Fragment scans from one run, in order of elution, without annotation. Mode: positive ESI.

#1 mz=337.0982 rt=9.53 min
m/z 135.0540, relInt 566
m/z 137.0202, relInt 516
m/z 138.1432, relInt 916
m/z 209.9843, relInt 350
m/z 254.7755, relInt 999
m/z 268.9522, relInt 616
m/z 270.9797, relInt 566
m/z 289.1335, relInt 516
m/z 315.7377, relInt 682
m/z 321.3217, relInt 682
m/z 335.1765, relInt 733

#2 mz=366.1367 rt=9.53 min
m/z 144.9865, relInt 181
m/z 184.8944, relInt 172
m/z 186.8913, relInt 185
m/z 209.1861, relInt 167
m/z 210.7522, relInt 212
m/z 226.9526, relInt 136
m/z 227.9582, relInt 212
m/z 228.9780, relInt 181
m/z 236.8541, relInt 145
m/z 238.8617, relInt 185
m/z 243.1131, relInt 181
m/z 252.2277, relInt 140
m/z 267.0331, relInt 118
m/z 305.1822, relInt 172
m/z 322.8470, relInt 127
m/z 336.8864, relInt 185
m/z 346.9666, relInt 249
m/z 360.7704, relInt 90
m/z 362.7806, relInt 81
m/z 364.1429, relInt 127
m/z 364.2302, relInt 136
m/z 366.1370, relInt 999

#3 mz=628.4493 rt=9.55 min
m/z 226.9563, relInt 155
m/z 229.0480, relInt 210
m/z 247.2401, relInt 168
m/z 271.1641, relInt 164
m/z 343.2186, relInt 160
m/z 367.2918, relInt 155
m/z 378.6964, relInt 176
m/z 475.2903, relInt 189
m/z 490.8676, relInt 151
m/z 503.3593, relInt 164
m/z 534.4905, relInt 189
m/z 537.3150, relInt 155
m/z 560.3903, relInt 193
m/z 561.4273, relInt 155
m/z 593.4302, relInt 252
m/z 593.9394, relInt 185
m/z 607.4270, relInt 214
m/z 608.5116, relInt 285
m/z 609.0911, relInt 365
m/z 625.4089, relInt 189
m/z 625.4484, relInt 151
m/z 625.6279, relInt 239
m/z 625.9328, relInt 172
m/z 626.3748, relInt 160
m/z 626.4318, relInt 239
m/z 626.7385, relInt 164
m/z 628.4453, relInt 999

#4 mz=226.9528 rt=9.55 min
m/z 157.0752, relInt 280
m/z 158.9683, relInt 999
m/z 159.8940, relInt 344
m/z 225.1190, relInt 280

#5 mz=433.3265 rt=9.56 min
m/z 158.9645, relInt 178
m/z 217.8532, relInt 255
m/z 226.9534, relInt 999
m/z 294.9370, relInt 274
m/z 312.3053, relInt 159
m/z 362.9296, relInt 120
m/z 365.1436, relInt 307
m/z 366.1255, relInt 139
m/z 366.1559, relInt 120
m/z 367.1697, relInt 168
m/z 368.0207, relInt 187
m/z 396.3621, relInt 120
m/z 402.7115, relInt 82
m/z 429.0588, relInt 82
m/z 431.2508, relInt 187
m/z 431.2916, relInt 178
m/z 431.3437, relInt 250
m/z 433.3212, relInt 303

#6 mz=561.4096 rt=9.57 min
m/z 184.8896, relInt 139
m/z 191.1391, relInt 223
m/z 280.2694, relInt 246
m/z 281.2666, relInt 144
m/z 295.0847, relInt 125
m/z 302.2356, relInt 107
m/z 330.8405, relInt 163
m/z 342.6555, relInt 139
m/z 387.7209, relInt 167
m/z 423.1887, relInt 60
m/z 424.9019, relInt 121
m/z 428.9074, relInt 190
m/z 430.9254, relInt 102
m/z 462.4188, relInt 130
m/z 466.3089, relInt 163
m/z 523.2504, relInt 177
m/z 538.3595, relInt 144
m/z 542.9782, relInt 79
m/z 544.5330, relInt 214
m/z 549.9340, relInt 158
m/z 553.7117, relInt 130
m/z 554.1146, relInt 70
m/z 556.2812, relInt 93
m/z 558.8379, relInt 172
m/z 558.8849, relInt 200
m/z 559.2520, relInt 121
m/z 559.3226, relInt 98
m/z 559.3730, relInt 163
m/z 559.4342, relInt 344
m/z 559.5203, relInt 125
m/z 561.4149, relInt 999

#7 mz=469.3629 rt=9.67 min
m/z 139.9225, relInt 163
m/z 185.1518, relInt 144
m/z 226.9503, relInt 144
m/z 268.9530, relInt 118
m/z 279.9223, relInt 53
m/z 312.9756, relInt 103
m/z 381.4436, relInt 156
m/z 466.5484, relInt 106
m/z 467.3570, relInt 91
m/z 467.3957, relInt 167
m/z 469.3636, relInt 999

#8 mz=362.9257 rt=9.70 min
m/z 90.9773, relInt 143
m/z 114.8707, relInt 186
m/z 125.1311, relInt 239
m/z 158.9612, relInt 741
m/z 159.9669, relInt 163
m/z 225.9019, relInt 191
m/z 226.9524, relInt 999
m/z 228.1391, relInt 105
m/z 241.2182, relInt 215
m/z 294.9265, relInt 139
m/z 295.0871, relInt 177
m/z 322.7941, relInt 167
m/z 326.7036, relInt 153
m/z 346.9823, relInt 134
m/z 347.2233, relInt 186
m/z 360.3425, relInt 268
m/z 361.1444, relInt 167
m/z 361.1754, relInt 225
m/z 361.1978, relInt 196
m/z 361.2743, relInt 96
m/z 361.3252, relInt 239
m/z 361.3613, relInt 182

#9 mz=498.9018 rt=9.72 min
m/z 88.8862, relInt 80
m/z 90.0987, relInt 84
m/z 154.0271, relInt 149
m/z 158.9617, relInt 73
m/z 216.9906, relInt 82
m/z 226.9517, relInt 999
m/z 227.9591, relInt 75
m/z 243.1358, relInt 80
m/z 259.0194, relInt 82
m/z 260.0230, relInt 91
m/z 267.9326, relInt 69
m/z 294.9414, relInt 82
m/z 320.8808, relInt 89
m/z 330.9305, relInt 109
m/z 362.9271, relInt 240
m/z 363.9301, relInt 100
m/z 429.3273, relInt 58
m/z 430.3217, relInt 146
m/z 430.9247, relInt 67
m/z 467.7964, relInt 95
m/z 497.2741, relInt 55
m/z 497.3096, relInt 71
m/z 497.3673, relInt 73

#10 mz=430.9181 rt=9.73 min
m/z 90.9775, relInt 90
m/z 116.0686, relInt 62
m/z 147.8918, relInt 134
m/z 153.8814, relInt 106
m/z 158.9669, relInt 78
m/z 160.0175, relInt 97
m/z 177.0872, relInt 90
m/z 191.8163, relInt 94
m/z 196.1435, relInt 110
m/z 198.9044, relInt 55
m/z 226.8396, relInt 62
m/z 226.9520, relInt 999
m/z 227.9561, relInt 106
m/z 240.7798, relInt 58
m/z 244.0149, relInt 129
m/z 294.9372, relInt 76
m/z 318.8660, relInt 67
m/z 361.1955, relInt 115
m/z 362.9186, relInt 60
m/z 365.0184, relInt 113
m/z 365.1325, relInt 92
m/z 413.3821, relInt 81
m/z 417.6502, relInt 58
m/z 428.3051, relInt 71
m/z 429.3331, relInt 83

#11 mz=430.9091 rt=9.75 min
m/z 158.9661, relInt 246
m/z 159.9646, relInt 98
m/z 175.0352, relInt 85
m/z 184.8893, relInt 59
m/z 189.1353, relInt 96
m/z 226.9525, relInt 999
m/z 227.9501, relInt 76
m/z 227.9801, relInt 83
m/z 250.8871, relInt 44
m/z 282.2651, relInt 85
m/z 361.3884, relInt 46
m/z 362.9370, relInt 55
m/z 413.4023, relInt 83
m/z 428.3174, relInt 74
m/z 429.2324, relInt 50
m/z 429.3313, relInt 122
m/z 429.3891, relInt 57

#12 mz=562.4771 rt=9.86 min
m/z 142.9359, relInt 38
m/z 158.9647, relInt 80
m/z 226.9496, relInt 299
m/z 244.1053, relInt 49
m/z 255.9790, relInt 40
m/z 294.9403, relInt 85
m/z 299.2015, relInt 74
m/z 353.0527, relInt 44
m/z 358.8580, relInt 53
m/z 362.9272, relInt 262
m/z 405.1723, relInt 52
m/z 420.8904, relInt 59
m/z 424.8811, relInt 50
m/z 430.0042, relInt 42
m/z 430.9102, relInt 128
m/z 502.1909, relInt 38
m/z 514.2291, relInt 49
m/z 516.3345, relInt 42
m/z 520.0316, relInt 47
m/z 526.8209, relInt 39
m/z 529.6296, relInt 41
m/z 530.2849, relInt 44
m/z 537.0299, relInt 41
m/z 537.8881, relInt 53
m/z 547.3415, relInt 54
m/z 556.6094, relInt 44
m/z 558.9692, relInt 41
m/z 559.4318, relInt 79
m/z 559.5387, relInt 44
m/z 559.7177, relInt 54
m/z 560.4195, relInt 52
m/z 560.4513, relInt 38
m/z 560.4996, relInt 62
m/z 560.5373, relInt 46
m/z 560.7211, relInt 42
m/z 562.4802, relInt 999

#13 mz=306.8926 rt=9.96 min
m/z 230.8741, relInt 268
m/z 238.8993, relInt 287
m/z 260.8868, relInt 389
m/z 261.8908, relInt 166
m/z 268.8878, relInt 333
m/z 280.0688, relInt 268
m/z 304.1653, relInt 111
m/z 304.2034, relInt 176
m/z 305.1484, relInt 999
m/z 305.1727, relInt 962
m/z 305.2092, relInt 416
m/z 305.2458, relInt 444

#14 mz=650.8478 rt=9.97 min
m/z 158.9642, relInt 287
m/z 226.9480, relInt 573
m/z 242.9308, relInt 389
m/z 242.9525, relInt 250
m/z 255.2340, relInt 213
m/z 290.9106, relInt 272
m/z 293.2031, relInt 235
m/z 309.2403, relInt 279
m/z 311.2912, relInt 279
m/z 337.1041, relInt 999
m/z 365.1360, relInt 367
m/z 369.1632, relInt 235
m/z 378.9056, relInt 257
m/z 379.9252, relInt 206
m/z 430.9291, relInt 191
m/z 444.8682, relInt 235
m/z 445.9099, relInt 235
m/z 446.8769, relInt 191
m/z 447.9105, relInt 287
m/z 448.8652, relInt 206
m/z 448.8947, relInt 191
m/z 484.3761, relInt 242
m/z 514.8663, relInt 309
m/z 515.8724, relInt 220
m/z 566.8875, relInt 206
m/z 610.8411, relInt 220
m/z 620.9124, relInt 220
m/z 627.2120, relInt 360
m/z 629.7692, relInt 330
m/z 632.4218, relInt 353
m/z 633.4683, relInt 250
m/z 647.0963, relInt 330
m/z 647.8002, relInt 338
m/z 648.1296, relInt 323
m/z 648.8058, relInt 272
m/z 649.2448, relInt 257

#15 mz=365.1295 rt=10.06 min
m/z 158.9592, relInt 585
m/z 174.8665, relInt 465
m/z 175.1535, relInt 792
m/z 195.1772, relInt 551
m/z 199.8681, relInt 878
m/z 220.9339, relInt 620
m/z 223.1613, relInt 775
m/z 226.9503, relInt 551
m/z 233.8869, relInt 654
m/z 274.9166, relInt 706
m/z 279.1669, relInt 465
m/z 299.2010, relInt 258
m/z 320.7592, relInt 465
m/z 330.8360, relInt 413
m/z 339.2222, relInt 654
m/z 346.3600, relInt 758
m/z 355.1907, relInt 706
m/z 355.8062, relInt 999
m/z 362.0126, relInt 103
m/z 363.2368, relInt 637

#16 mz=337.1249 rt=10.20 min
m/z 168.8939, relInt 107
m/z 214.9196, relInt 999
m/z 218.8826, relInt 999
m/z 229.9194, relInt 695
m/z 268.2582, relInt 784
m/z 282.9341, relInt 606
m/z 290.2625, relInt 767
m/z 293.1759, relInt 624
m/z 296.9229, relInt 535
m/z 299.1597, relInt 678
m/z 308.8695, relInt 446
m/z 313.3772, relInt 945
m/z 322.9983, relInt 517
m/z 326.9774, relInt 553

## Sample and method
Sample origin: Homo sapiens
Mass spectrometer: maXis
Extract: ethanol-water (1:1)
Method: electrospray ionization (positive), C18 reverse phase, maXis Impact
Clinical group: healthy
Material: skin swab
Project: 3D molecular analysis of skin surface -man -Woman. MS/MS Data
